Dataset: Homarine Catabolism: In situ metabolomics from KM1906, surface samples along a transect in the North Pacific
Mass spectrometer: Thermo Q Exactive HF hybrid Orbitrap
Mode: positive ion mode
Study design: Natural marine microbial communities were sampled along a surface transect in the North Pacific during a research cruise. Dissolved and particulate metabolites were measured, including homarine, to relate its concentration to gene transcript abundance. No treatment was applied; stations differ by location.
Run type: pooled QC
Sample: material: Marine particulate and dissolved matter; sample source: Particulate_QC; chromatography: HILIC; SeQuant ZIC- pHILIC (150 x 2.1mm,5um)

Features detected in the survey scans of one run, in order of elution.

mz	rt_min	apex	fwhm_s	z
212.165	6.88	4.5e4	30	-
382.130	6.88	4.1e4	17	-
301.140	6.88	4.1e4	25	-
401.125	6.90	1.2e5	16	-
207.170	6.90	1.1e5	13	-
142.080	6.90	8.5e4	9	-
232.129	6.90	5.4e4	30	-
357.099	6.90	4.5e4	13	-
180.102	6.90	2.7e4	9	-
326.057	6.91	9.3e4	22	-
359.266	6.91	7.1e4	27	-
257.153	6.91	5.0e4	22	-
195.088	6.91	4.9e4	70	-
73.066	6.91	4.4e4	63	-
95.019	6.91	3.9e4	30	-
258.109	6.91	3.8e4	6	-
101.071	6.91	3.7e4	48	-
233.112	6.91	3.7e4	30	-
198.149	6.91	3.5e4	60	-
399.146	6.91	3.3e4	11	-
120.056	6.91	2.8e4	7	-
125.096	6.91	2.7e4	11	-
384.110	6.93	9.4e4	20	-
97.040	6.93	6.5e4	17	-
85.076	6.93	5.6e4	4	-
185.067	6.93	5.4e4	11	-
140.126	6.93	3.6e4	30	-
256.166	6.93	3.5e4	38	-
158.081	6.93	3.2e4	22	-
158.165	6.93	2.6e4	5	-
87.137	6.94	8.4e4	21	-
123.056	6.94	6.7e4	32	-
126.066	6.94	6.2e4	23	-
157.170	6.94	5.0e4	20	-
216.142	6.94	3.4e4	7	-
216.227	6.96	1.6e5	11	-
104.108	6.96	6.7e4	17	-
212.074	6.96	6.4e4	8	-
206.046	6.96	5.6e4	12	-
342.203	6.96	4.4e4	6	-
84.929	6.96	4.1e4	10	-
245.051	6.96	3.8e4	15	-
85.337	6.96	3.7e4	18	-
84.045	6.96	3.6e4	49	-
86.130	6.97	1.7e5	18	-
77.073	6.97	9.1e4	19	-
345.143	6.97	6.8e4	13	-
85.077	6.97	6.5e4	7	-
227.284	6.97	6.4e4	16	-
229.122	6.97	6.2e4	15	-
114.055	6.97	5.6e4	43	-
283.129	6.97	5.3e4	37	-
128.076	6.97	5.1e4	17	-
286.118	6.97	3.4e4	10	-
226.053	6.97	3.3e4	12	-
216.160	6.97	2.8e4	8	-
403.058	6.99	5.6e4	27	-
148.097	6.99	3.2e4	11	-
94.041	7.00	7.6e4	16	-
117.103	7.00	5.1e4	6	-
227.212	7.00	3.8e4	5	-
159.031	7.00	3.0e4	7	-
104.053	7.02	1.1e5	32	-
240.143	7.02	1.0e5	89	-
367.029	7.02	8.6e4	12	-
126.159	7.02	5.7e4	15	-
135.102	7.02	5.1e4	45	-
134.033	7.02	4.7e4	15	-
186.060	7.02	3.5e4	14	-
123.995	7.02	2.6e4	7	-
139.030	7.03	1.3e5	21	-
217.118	7.03	4.5e4	45	-
149.117	7.03	3.3e4	12	-
335.113	7.05	1.6e5	23	-
113.048	7.05	1.3e5	15	-
99.038	7.05	8.3e4	15	-
475.298	7.05	4.7e4	24	-
101.060	7.05	3.8e4	17	-
227.201	7.05	3.5e4	8	-
158.075	7.05	2.8e4	13	-
107.072	7.06	1.4e5	10	-
106.053	7.06	4.1e4	21	-
101.071	7.06	3.8e4	14	-
129.103	7.06	3.2e4	14	-
164.136	7.06	3.0e4	8	-
154.077	7.06	2.9e4	12	-
393.166	7.08	1.6e5	23	-
99.025	7.08	1.5e5	14	-
232.093	7.08	7.9e4	13	-
152.054	7.08	6.3e4	22	-
144.138	7.08	3.5e4	6	-
196.081	7.08	2.3e4	7	-
198.087	7.09	8.6e4	15	-
116.045	7.09	8.6e4	10	-
123.021	7.09	5.7e4	12	-
420.333	7.09	4.6e4	6	-
198.113	7.09	4.3e4	38	-
251.985	7.09	3.7e4	5	-
227.280	7.09	3.7e4	6	-
90.046	7.09	3.5e4	11	-
103.956	7.09	3.2e4	17	-
412.087	7.09	3.1e4	11	-
387.272	7.11	6.4e4	30	-
235.094	7.11	5.0e4	10	-
680.480	7.11	4.5e4	14	-
371.327	7.11	3.6e4	9	-
227.183	7.11	3.4e4	13	-
166.073	7.12	3.3e4	13	-
130.087	7.14	1.4e5	28	-
107.072	7.14	1.0e5	6	-
155.073	7.14	9.4e4	26	-
219.009	7.14	9.2e4	16	-
216.142	7.14	4.6e4	6	-
313.996	7.14	4.3e4	6	-
256.166	7.14	4.2e4	7	-
382.130	7.14	4.0e4	14	-
227.176	7.14	3.7e4	7	-
110.072	7.14	3.7e4	23	-
66.035	7.15	4.7e4	10	-
198.185	7.15	4.2e4	19	-
96.056	7.15	4.2e4	20	-
182.067	7.17	1.8e5	17	-
199.169	7.17	4.3e4	14	-
64.030	7.17	3.4e4	7	-
91.042	7.17	3.3e4	13	-
97.065	7.17	3.0e4	8	-
186.089	7.18	8.7e4	14	-
113.000	7.18	7.8e4	17	-
163.013	7.18	6.2e4	18	-
257.608	7.18	6.0e4	15	-
147.081	7.18	5.0e4	11	-
184.134	7.18	4.5e4	12	-
294.207	7.18	3.9e4	6	-
257.153	7.18	3.5e4	8	-
173.129	7.18	3.1e4	5	-
180.102	7.18	2.6e4	7	-
191.111	7.20	8.2e4	37	-
100.040	7.20	4.0e4	7	-
332.186	7.20	3.2e4	7	-
158.165	7.20	2.9e4	13	-
244.118	7.21	3.9e4	10	-
383.080	7.21	3.7e4	12	-
112.088	7.21	3.7e4	12	-
199.181	7.23	4.4e4	12	-
105.034	7.23	4.2e4	22	-
164.136	7.23	3.4e4	5	-
174.113	7.24	1.4e5	20	-
154.081	7.24	1.2e5	30	-
282.120	7.24	7.8e4	11	-
225.199	7.24	7.7e4	13	-
213.124	7.24	7.5e4	31	-
180.052	7.24	7.0e4	25	-
125.108	7.24	6.5e4	32	-
251.223	7.24	4.9e4	9	-
64.017	7.24	3.9e4	15	-
192.102	7.24	3.8e4	14	-
163.116	7.26	7.6e4	18	-
154.072	7.27	8.4e4	20	-
116.071	7.27	7.3e4	66	-
171.085	7.27	6.3e4	11	-
190.050	7.27	4.8e4	13	-
128.071	7.27	4.7e4	18	-
158.081	7.27	3.9e4	16	-
150.965	7.27	3.5e4	8	-
258.206	7.27	3.4e4	14	-
165.988	7.29	1.1e5	11	-
222.180	7.29	7.9e4	9	-
136.062	7.29	7.4e4	11	-
87.100	7.29	5.6e4	19	-
227.212	7.29	5.2e4	11	-
103.087	7.29	5.0e4	30	-
166.050	7.29	4.8e4	9	-
371.327	7.29	4.0e4	7	-
172.116	7.30	1.2e5	92	-
151.062	7.30	1.0e5	31	-
186.039	7.30	7.6e4	24	-
111.056	7.30	5.6e4	10	-
89.072	7.30	5.6e4	23	-
400.039	7.30	4.8e4	27	-
236.074	7.30	4.3e4	11	-
119.992	7.32	1.4e5	16	-
161.092	7.33	1.9e5	108	-
107.072	7.35	1.2e5	13	-
329.280	7.35	6.5e4	30	-
128.954	7.36	1.1e5	8	-
74.061	7.38	9.7e4	23	-
227.284	7.39	1.5e5	11	-
424.264	7.39	9.4e4	45	-
182.165	7.39	9.0e4	15	-
298.091	7.41	1.5e5	10	-
399.109	7.41	1.2e5	9	-
136.022	7.41	1.1e5	11	-
105.074	7.42	1.8e5	58	-
118.018	7.45	1.8e5	13	-
343.296	7.45	1.4e5	34	-
163.076	7.45	1.3e5	311	-
102.055	7.45	9.8e4	14	-
182.153	7.47	2.0e5	14	-
118.419	7.47	1.5e5	10	-
354.051	7.48	2.0e5	72	-
